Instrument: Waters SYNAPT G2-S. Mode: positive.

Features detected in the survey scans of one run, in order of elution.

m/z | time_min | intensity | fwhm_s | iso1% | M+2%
105.955 | 13.27 | 2.3e3 | 109 | - | -
530.847 | 13.27 | 1.9e3 | 12 | - | -
216.923 | 13.27 | 1.8e3 | 28 | - | -
436.858 | 13.27 | 1.7e3 | 17 | - | -
213.111 | 13.27 | 1.6e3 | 232 | - | -
478.836 | 13.27 | 1.6e3 | 12 | - | -
148.088 | 13.27 | 1.5e3 | 147 | - | -
260.898 | 13.27 | 1.3e3 | 12 | - | -
146.981 | 13.27 | 1.2e3 | 28 | - | -
429.241 | 13.27 | 1.2e3 | 36 | - | -
190.912 | 13.27 | 1.1e3 | 17 | - | -
166.098 | 13.27 | 1.0e3 | 40 | - | -
656.794 | 13.27 | 9.5e2 | 17 | - | -
682.797 | 13.27 | 8.9e2 | 20 | - | -
504.846 | 13.27 | 8.1e2 | 17 | - | -
178.123 | 13.27 | 7.4e2 | 25 | - | -
410.851 | 13.27 | 7.2e2 | 20 | - | -
808.744 | 13.27 | 7.2e2 | 17 | - | -
611.182 | 13.27 | 6.8e2 | 32 | - | -
139.088 | 13.27 | 6.6e2 | 53 | - | -
768.763 | 13.27 | 6.1e2 | 25 | - | -
337.233 | 13.27 | 5.3e2 | 20 | - | -
454.830 | 13.27 | 5.1e2 | 20 | - | -
107.061 | 13.27 | 4.6e2 | 225 | - | -
366.137 | 13.27 | 4.5e2 | 25 | - | -
531.867 | 13.27 | 4.4e2 | 17 | - | -
241.178 | 13.27 | 4.4e2 | 32 | - | -
286.952 | 13.27 | 4.3e2 | 17 | - | -
268.850 | 13.27 | 4.2e2 | 48 | - | -
574.831 | 13.27 | 3.7e2 | 20 | - | -
271.167 | 13.33 | 2.4e3 | 20 | - | -
189.114 | 13.33 | 1.4e3 | 15 | - | -
125.072 | 13.33 | 8.7e2 | 41 | - | -
290.075 | 13.33 | 5.7e2 | 112 | - | -
247.168 | 13.39 | 7.7e2 | 33 | - | -
142.977 | 13.47 | 3.1e3 | 13 | - | -
156.890 | 13.47 | 2.0e3 | 16 | - | -
109.970 | 13.47 | 1.9e3 | 21 | - | -
197.916 | 13.47 | 1.6e3 | 13 | - | -
133.064 | 13.47 | 1.6e3 | 20 | - | -
105.963 | 13.47 | 7.7e2 | 21 | - | -
134.955 | 13.47 | 7.2e2 | 28 | - | -
241.884 | 13.53 | 2.0e3 | 12 | - | -
118.066 | 13.53 | 4.5e2 | 21 | - | -
115.980 | 13.61 | 6.2e2 | 36 | - | -
123.955 | 13.61 | 3.5e2 | 23 | - | -
158.003 | 13.61 | 2.3e2 | 28 | - | -
230.890 | 13.67 | 1.6e3 | 28 | - | -
116.975 | 13.67 | 1.0e3 | 47 | - | -
149.954 | 13.67 | 6.8e2 | 33 | - | -
132.956 | 13.67 | 6.6e2 | 28 | - | -
154.991 | 13.67 | 5.3e2 | 39 | - | -
211.932 | 13.67 | 5.0e2 | 44 | - | -
107.961 | 13.67 | 4.0e2 | 24 | - | -
125.955 | 13.67 | 3.5e2 | 23 | - | -
258.865 | 13.67 | 3.5e2 | 23 | - | -
110.977 | 13.67 | 3.4e2 | 28 | - | -
146.952 | 13.67 | 2.8e2 | 23 | - | -
192.923 | 13.74 | 1.6e3 | 60 | - | -
111.969 | 13.74 | 1.5e3 | 39 | - | -
194.931 | 13.74 | 7.8e2 | 15 | - | -
258.887 | 13.74 | 6.6e2 | 64 | - | -
151.950 | 13.74 | 4.5e2 | 23 | - | -
196.410 | 13.74 | 3.8e2 | 39 | - | -
347.815 | 13.74 | 3.3e2 | 36 | - | -
153.949 | 13.74 | 2.7e2 | 44 | - | -
142.967 | 13.80 | 2.9e3 | 59 | - | -
172.978 | 13.80 | 1.8e3 | 31 | - | -
201.888 | 13.80 | 1.6e3 | 39 | - | -
135.993 | 13.80 | 1.0e3 | 43 | - | -
160.965 | 13.80 | 6.9e2 | 31 | - | -
127.979 | 13.80 | 6.1e2 | 47 | - | -
210.942 | 13.80 | 5.2e2 | 55 | - | -
217.860 | 13.80 | 4.8e2 | 47 | - | -
110.961 | 13.80 | 4.5e2 | 51 | - | -
168.917 | 13.80 | 4.5e2 | 43 | - | -
325.868 | 13.80 | 4.4e2 | 47 | - | -
112.979 | 13.80 | 3.6e2 | 52 | - | -
408.788 | 13.80 | 2.9e2 | 23 | - | -
193.937 | 13.80 | 2.7e2 | 31 | - | -
131.951 | 13.86 | 1.7e3 | 51 | - | -
262.858 | 13.86 | 1.6e3 | 55 | - | -
218.868 | 13.86 | 9.7e2 | 39 | - | -
219.898 | 13.86 | 8.2e2 | 59 | - | -
172.862 | 13.86 | 6.1e2 | 47 | - | -
396.790 | 13.86 | 5.9e2 | 39 | - | -
392.815 | 13.86 | 5.7e2 | 67 | - | -
246.862 | 13.86 | 4.6e2 | 39 | - | -
234.943 | 13.86 | 4.5e2 | 39 | - | -
226.394 | 13.86 | 4.1e2 | 39 | - | -
210.409 | 13.86 | 3.6e2 | 28 | - | -
297.875 | 13.86 | 3.6e2 | 64 | - | -
178.910 | 13.86 | 3.4e2 | 39 | - | -
171.420 | 13.86 | 3.3e2 | 28 | - | -
409.761 | 13.86 | 3.1e2 | 35 | - | -
202.960 | 13.86 | 3.1e2 | 23 | - | -
204.950 | 13.86 | 3.0e2 | 36 | - | -
162.938 | 13.86 | 3.0e2 | 39 | - | -
205.417 | 13.86 | 2.5e2 | 28 | - | -
263.901 | 13.86 | 2.5e2 | 39 | - | -
219.413 | 13.86 | 2.4e2 | 28 | - | -
256.380 | 13.86 | 1.8e2 | 31 | - | -
158.962 | 13.94 | 3.0e3 | 59 | - | -
411.757 | 13.94 | 1.2e3 | 35 | 40 | -
348.887 | 13.94 | 7.1e2 | 39 | - | -
136.463 | 13.94 | 5.8e2 | 28 | - | -
322.890 | 13.94 | 5.5e2 | 47 | - | -
196.412 | 13.94 | 4.6e2 | 16 | - | -
243.899 | 13.94 | 4.5e2 | 59 | - | -
260.888 | 13.94 | 3.4e2 | 36 | - | -
201.927 | 13.94 | 3.3e2 | 31 | - | -
157.963 | 13.94 | 3.1e2 | 20 | - | -
187.406 | 13.94 | 3.1e2 | 31 | - | -
193.425 | 13.94 | 2.9e2 | 31 | - | -
271.910 | 13.94 | 2.7e2 | 52 | - | -
174.878 | 13.94 | 2.7e2 | 20 | - | -
135.946 | 13.94 | 2.3e2 | 39 | - | -
116.929 | 13.94 | 2.2e2 | 51 | - | -
205.913 | 13.94 | 1.9e2 | 24 | - | -
303.883 | 13.99 | 7.7e2 | 47 | - | -
102.013 | 13.99 | 5.8e2 | 51 | - | -
189.947 | 13.99 | 4.5e2 | 28 | - | -
199.943 | 13.99 | 3.8e2 | 36 | - | -
172.409 | 13.99 | 3.8e2 | 64 | - | -
248.892 | 13.99 | 3.7e2 | 31 | - | -
263.872 | 13.99 | 3.6e2 | 39 | - | -
155.962 | 13.99 | 3.5e2 | 39 | - | -
402.807 | 13.99 | 3.4e2 | 28 | - | -
183.959 | 13.99 | 3.0e2 | 47 | - | -
489.735 | 13.99 | 2.9e2 | 28 | - | -
194.946 | 13.99 | 2.8e2 | 32 | - | -
128.952 | 13.99 | 2.6e2 | 39 | - | -
157.899 | 13.99 | 2.4e2 | 20 | - | -
275.889 | 14.07 | 1.1e3 | 60 | - | -
234.863 | 14.07 | 1.1e3 | 39 | - | -
191.932 | 14.07 | 1.0e3 | 67 | - | -
168.920 | 14.07 | 6.4e2 | 51 | - | -
288.918 | 14.07 | 5.5e2 | 28 | - | -
240.391 | 14.07 | 5.2e2 | 28 | - | -
226.966 | 14.07 | 3.5e2 | 52 | - | -
339.829 | 14.07 | 3.4e2 | 36 | - | -
233.878 | 14.07 | 3.3e2 | 39 | - | -
425.784 | 14.07 | 3.2e2 | 55 | - | -
313.884 | 14.07 | 2.8e2 | 23 | - | -
156.966 | 14.07 | 2.7e2 | 55 | - | -
244.900 | 14.07 | 2.7e2 | 24 | - | -
355.803 | 14.07 | 2.0e2 | 28 | - | -
394.853 | 14.07 | 1.9e2 | 44 | - | -
276.884 | 14.13 | 9.6e2 | 60 | - | -
247.885 | 14.13 | 6.8e2 | 40 | - | -
361.822 | 14.13 | 5.7e2 | 64 | - | -
309.862 | 14.13 | 3.6e2 | 31 | - | -
227.951 | 14.13 | 3.5e2 | 20 | - | -
114.960 | 14.13 | 3.3e2 | 47 | - | -
404.779 | 14.13 | 2.6e2 | 28 | - | -
334.821 | 14.13 | 2.5e2 | 36 | - | -
217.893 | 14.13 | 2.1e2 | 51 | - | -
183.934 | 14.13 | 1.9e2 | 52 | - | -
220.110 | 14.13 | 1.9e2 | 31 | - | -
132.969 | 14.13 | 1.6e2 | 31 | - | -
206.948 | 14.21 | 3.9e2 | 64 | - | -
274.890 | 14.21 | 2.2e2 | 32 | - | -
192.912 | 14.21 | 1.8e2 | 28 | - | -
221.898 | 14.21 | 1.4e2 | 20 | - | -
207.945 | 14.26 | 5.0e2 | 32 | - | -
343.813 | 14.26 | 4.3e2 | 47 | - | -
214.386 | 14.26 | 3.6e2 | 39 | - | -
220.924 | 14.26 | 3.0e2 | 24 | - | -
231.872 | 14.26 | 1.8e2 | 31 | - | -
252.874 | 14.26 | 1.7e2 | 31 | - | -
289.906 | 14.32 | 2.4e2 | 39 | - | -
234.940 | 14.32 | 2.0e2 | 28 | - | -
369.829 | 14.40 | 3.3e2 | 28 | - | -
265.118 | 14.40 | 2.9e2 | 31 | - | -
417.876 | 14.40 | 1.1e2 | 20 | - | -
193.944 | 14.46 | 3.8e2 | 31 | - | -
301.847 | 14.46 | 2.6e2 | 55 | - | -
326.865 | 14.46 | 2.6e2 | 36 | - | -
257.884 | 14.46 | 1.8e2 | 55 | - | -
225.889 | 14.46 | 1.6e2 | 23 | - | -
292.861 | 14.46 | 1.5e2 | 36 | - | -
181.414 | 14.53 | 3.2e2 | 20 | - | -
446.803 | 14.53 | 2.7e2 | 31 | - | -
269.971 | 14.53 | 2.6e2 | 20 | - | -
246.861 | 14.53 | 2.5e2 | 47 | - | -
489.732 | 14.59 | 1.7e2 | 23 | - | -
305.927 | 14.67 | 2.7e2 | 31 | - | -
153.066 | 14.72 | 1.6e2 | 28 | - | -
